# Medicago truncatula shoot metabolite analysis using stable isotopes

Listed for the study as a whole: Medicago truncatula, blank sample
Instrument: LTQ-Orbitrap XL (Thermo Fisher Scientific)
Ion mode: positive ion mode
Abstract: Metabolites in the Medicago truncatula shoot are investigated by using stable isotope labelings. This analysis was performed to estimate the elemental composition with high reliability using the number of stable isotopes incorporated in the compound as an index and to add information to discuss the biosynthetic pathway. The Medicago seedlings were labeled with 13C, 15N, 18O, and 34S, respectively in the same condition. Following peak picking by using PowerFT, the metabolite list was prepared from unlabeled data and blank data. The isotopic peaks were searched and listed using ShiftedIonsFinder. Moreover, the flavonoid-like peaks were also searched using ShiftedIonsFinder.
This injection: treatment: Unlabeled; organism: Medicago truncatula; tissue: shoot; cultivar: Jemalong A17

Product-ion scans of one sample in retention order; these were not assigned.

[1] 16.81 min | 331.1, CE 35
322.1 → 9
317.2 → 2
313.3 → 11
312.4 → 3
301.3 → 2
289.2 → 2
287.1 → 100
285.2 → 4
271.1 → 43
269.2 → 6
267.2 → 2
245.3 → 22
231.1 → 8
229.2 → 9
227.2 → 56
203.3 → 3
167.1 → 3

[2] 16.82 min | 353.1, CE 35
336.2 → 12
335.1 → 100
330.2 → 5
329.0 → 25
317.1 → 6
312.3 → 4
311.3 → 19
309.2 → 5
267.2 → 10
249.0 → 11
231.0 → 4
182.1 → 3

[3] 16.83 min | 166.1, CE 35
149.1 → 6
124.1 → 2
120.1 → 100

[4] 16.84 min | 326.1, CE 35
308.7 → 63
307.2 → 3
250.0 → 2
249.0 → 100
231.1 → 4

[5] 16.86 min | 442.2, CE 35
424.2 → 100
321.2 → 3
305.2 → 2
304.2 → 9
303.1 → 7
243.1 → 72
182.1 → 7
164.0 → 3
146.0 → 8

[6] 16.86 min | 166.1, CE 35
149.2 → 5
124.1 → 2
120.1 → 100

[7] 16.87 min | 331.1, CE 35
322.1 → 11
316.1 → 7
314.2 → 14
313.3 → 55
312.6 → 12
310.1 → 5
303.2 → 6
302.5 → 6
300.3 → 6
289.1 → 7
288.3 → 6
287.1 → 100
285.2 → 16
273.3 → 6
271.2 → 31
270.6 → 10
269.2 → 9
255.1 → 8
245.3 → 24
231.3 → 11
229.2 → 7
227.1 → 62

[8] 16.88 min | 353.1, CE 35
337.5 → 3
336.2 → 11
335.2 → 100
334.5 → 24
330.1 → 4
329.2 → 19
328.4 → 3
317.2 → 19
316.5 → 5
312.3 → 3
311.4 → 15
310.7 → 2
308.1 → 2
307.1 → 2
267.1 → 3
249.0 → 28
231.1 → 3
182.1 → 4
177.2 → 4

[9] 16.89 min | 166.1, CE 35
149.1 → 7
124.1 → 3
120.0 → 100

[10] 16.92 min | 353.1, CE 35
344.3 → 3
336.2 → 11
335.0 → 100
330.1 → 5
329.0 → 27
318.2 → 3
317.0 → 30
312.3 → 5
311.4 → 17
310.7 → 3
309.3 → 2
308.2 → 3
307.2 → 3
299.0 → 3
267.0 → 4
249.0 → 28
231.1 → 4
177.1 → 7

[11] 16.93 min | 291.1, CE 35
282.1 → 2
274.3 → 3
273.1 → 86
245.1 → 8
188.1 → 100

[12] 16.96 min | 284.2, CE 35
266.2 → 3
239.2 → 100

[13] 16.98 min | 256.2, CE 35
256.1 → 3
246.9 → 2
244.4 → 2
241.2 → 3
239.2 → 100
238.3 → 8
233.0 → 2
228.2 → 4
227.1 → 3
215.0 → 6
214.4 → 3

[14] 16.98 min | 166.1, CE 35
149.0 → 6
148.0 → 2
124.1 → 2
120.0 → 100

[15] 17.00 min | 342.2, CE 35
324.7 → 100
323.4 → 11
163.0 → 76
117.1 → 17

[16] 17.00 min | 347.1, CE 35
329.2 → 8
301.2 → 100
285.3 → 24
203.1 → 12
185.2 → 19
167.1 → 3

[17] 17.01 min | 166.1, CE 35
149.0 → 6
148.1 → 3
124.1 → 3
120.1 → 100

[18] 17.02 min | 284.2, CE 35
269.2 → 4
267.1 → 4
266.2 → 8
256.3 → 3
255.1 → 3
242.1 → 3
241.2 → 3
239.2 → 100

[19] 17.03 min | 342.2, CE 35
324.8 → 100
324.0 → 4
323.4 → 7
163.0 → 79
117.0 → 18

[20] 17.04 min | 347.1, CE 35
329.2 → 6
301.2 → 100
285.2 → 22
203.1 → 12
185.1 → 20
167.2 → 2

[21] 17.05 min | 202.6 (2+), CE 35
190.8 → 82
182.1 → 100

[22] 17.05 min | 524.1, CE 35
506.2 → 2
392.2 → 100

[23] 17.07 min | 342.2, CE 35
324.8 → 100
323.9 → 18
163.0 → 90
117.1 → 20

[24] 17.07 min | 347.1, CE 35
329.2 → 6
301.2 → 100
285.2 → 24
203.1 → 13
185.1 → 22
167.1 → 2

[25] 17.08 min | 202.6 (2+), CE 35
190.9 → 87
182.2 → 100

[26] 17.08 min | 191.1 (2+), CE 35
237.1 → 3
235.1 → 3
209.0 → 3
191.1 → 4
181.9 → 12
179.0 → 4
176.2 → 3
174.1 → 4
173.1 → 35
170.3 → 5
167.9 → 18
163.2 → 14
161.0 → 2
149.9 → 100
148.0 → 3
147.0 → 5
146.3 → 7
145.1 → 10
135.1 → 4
131.1 → 3
121.1 → 4
109.2 → 3

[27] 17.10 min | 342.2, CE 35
324.7 → 100
323.5 → 7
162.9 → 79
117.0 → 17

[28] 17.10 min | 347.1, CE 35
329.2 → 6
301.2 → 100
285.2 → 26
203.2 → 14
185.2 → 19
167.1 → 3

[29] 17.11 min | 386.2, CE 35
368.9 → 25
367.6 → 4
332.9 → 3
294.9 → 100
277.0 → 7
259.0 → 30
254.1 → 2
241.0 → 5
237.1 → 27
236.5 → 7
223.2 → 2
216.9 → 4
206.9 → 4
163.0 → 9
145.1 → 5
127.1 → 2

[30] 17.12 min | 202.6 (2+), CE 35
190.7 → 74
182.1 → 100
161.0 → 2

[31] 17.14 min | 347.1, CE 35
330.2 → 2
329.2 → 9
301.2 → 100
285.1 → 25
203.1 → 14
185.1 → 19
167.2 → 2

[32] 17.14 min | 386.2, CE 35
377.0 → 3
368.8 → 26
368.2 → 6
367.4 → 3
350.7 → 2
340.0 → 3
333.0 → 2
295.0 → 100
277.1 → 8
259.1 → 32
241.0 → 6
237.0 → 33
236.3 → 3
223.1 → 2
217.1 → 4
206.7 → 3
162.9 → 10
145.0 → 5

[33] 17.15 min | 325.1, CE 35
317.4 → 7
316.0 → 11
310.4 → 6
309.3 → 6
308.2 → 11
307.2 → 90
306.4 → 31
297.3 → 10
293.1 → 30
288.9 → 11
284.0 → 7
282.1 → 13
281.3 → 8
280.2 → 13
279.2 → 35
267.3 → 7
265.2 → 9
204.1 → 13
202.1 → 6
162.9 → 100
160.3 → 10
117.1 → 65

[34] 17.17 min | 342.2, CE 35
324.8 → 100
323.8 → 3
323.1 → 13
297.3 → 4
296.2 → 2
295.2 → 3
163.1 → 66
117.1 → 14

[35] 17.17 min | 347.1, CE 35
330.2 → 12
329.1 → 21
301.1 → 100
285.2 → 27
208.2 → 4
203.1 → 12
185.2 → 22
167.1 → 3
162.1 → 2

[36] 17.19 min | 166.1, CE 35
149.0 → 5
148.2 → 2
124.1 → 3
120.1 → 100

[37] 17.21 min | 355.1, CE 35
337.2 → 100
319.2 → 2
221.2 → 5

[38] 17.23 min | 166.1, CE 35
149.1 → 6
124.0 → 3
120.1 → 100

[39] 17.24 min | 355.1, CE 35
338.2 → 14
337.2 → 100
336.3 → 10
319.2 → 2
221.1 → 6

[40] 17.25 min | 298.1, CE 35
253.1 → 2
163.0 → 6
136.0 → 100

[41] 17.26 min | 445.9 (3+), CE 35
616.3 → 11
575.6 → 100
566.9 → 9
518.6 → 17
509.8 → 4
480.4 → 3
437.1 → 2
434.5 → 24
428.4 → 10
427.4 → 6
407.7 → 4
402.4 → 2
400.2 → 3
399.2 → 8
396.9 → 3
361.4 → 3
316.2 → 5
304.8 → 8
187.1 → 6
159.2 → 5

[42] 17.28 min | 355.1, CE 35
338.2 → 14
337.2 → 100
336.2 → 13
319.2 → 3
221.1 → 5

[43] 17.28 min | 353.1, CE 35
336.1 → 16
335.1 → 100
329.1 → 4
311.3 → 3

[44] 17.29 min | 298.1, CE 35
280.1 → 3
253.1 → 2
163.1 → 6
145.0 → 2
136.1 → 100

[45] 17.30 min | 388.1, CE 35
378.6 → 3
370.0 → 84
352.2 → 4
342.3 → 3
296.2 → 100
278.1 → 19
212.0 → 55
207.2 → 4
140.2 → 4
120.0 → 30

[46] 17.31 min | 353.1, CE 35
336.1 → 16
335.1 → 100
329.2 → 3

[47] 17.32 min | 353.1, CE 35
337.2 → 100
319.2 → 2
221.1 → 5

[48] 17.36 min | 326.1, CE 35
291.0 → 100
273.1 → 16
249.2 → 10
248.4 → 3
231.0 → 22
127.0 → 3
105.1 → 3

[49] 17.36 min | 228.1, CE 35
210.0 → 100
187.0 → 5
182.0 → 6

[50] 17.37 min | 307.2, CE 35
289.2 → 5
266.0 → 3
262.2 → 8
261.3 → 2
243.2 → 100
215.2 → 46

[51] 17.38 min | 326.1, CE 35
292.0 → 5
290.9 → 100
273.1 → 17
249.0 → 12
231.0 → 20
127.1 → 2
105.0 → 3

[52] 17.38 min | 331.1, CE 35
287.2 → 100
271.2 → 6
269.2 → 2
245.2 → 6
227.1 → 4

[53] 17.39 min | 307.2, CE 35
289.2 → 3
262.2 → 8
243.2 → 100
215.2 → 53

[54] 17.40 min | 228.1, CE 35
210.1 → 100
187.0 → 9
182.2 → 6

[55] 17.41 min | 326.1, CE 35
292.0 → 5
291.0 → 100
289.7 → 2
273.1 → 16
249.0 → 13
231.0 → 20
127.0 → 2
105.0 → 3

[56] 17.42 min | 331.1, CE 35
287.2 → 100
271.2 → 6
269.3 → 3
245.1 → 6
227.2 → 4

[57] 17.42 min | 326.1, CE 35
309.1 → 4
291.9 → 100
274.1 → 19
250.1 → 9
249.2 → 5
232.1 → 13
231.1 → 7
127.0 → 3
105.0 → 3

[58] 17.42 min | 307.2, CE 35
289.3 → 3
262.2 → 12
243.2 → 100
215.2 → 55

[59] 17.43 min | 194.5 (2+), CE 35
191.6 → 2
182.9 → 100
174.0 → 82
138.1 → 21

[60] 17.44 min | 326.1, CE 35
292.2 → 5
291.1 → 100
290.5 → 14
273.1 → 18
249.0 → 11
248.4 → 3
231.0 → 23
127.0 → 2
105.1 → 4

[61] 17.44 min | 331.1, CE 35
287.2 → 100
271.1 → 7
269.1 → 2
245.3 → 7
227.1 → 4

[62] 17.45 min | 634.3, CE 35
625.2 → 34
619.8 → 13
616.9 → 85
616.0 → 100
609.3 → 13
590.4 → 84
575.8 → 20
574.2 → 33
553.4 → 14
548.3 → 21
542.0 → 14
532.4 → 31
512.9 → 13
511.1 → 20
498.4 → 14
481.5 → 18
480.3 → 49
472.1 → 14
442.3 → 13
412.2 → 12
330.1 → 13
236.2 → 24

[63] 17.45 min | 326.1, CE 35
309.2 → 5
292.1 → 100
291.4 → 25
274.0 → 16
273.1 → 3
250.1 → 15
249.2 → 8
232.1 → 20
231.0 → 12
105.1 → 4
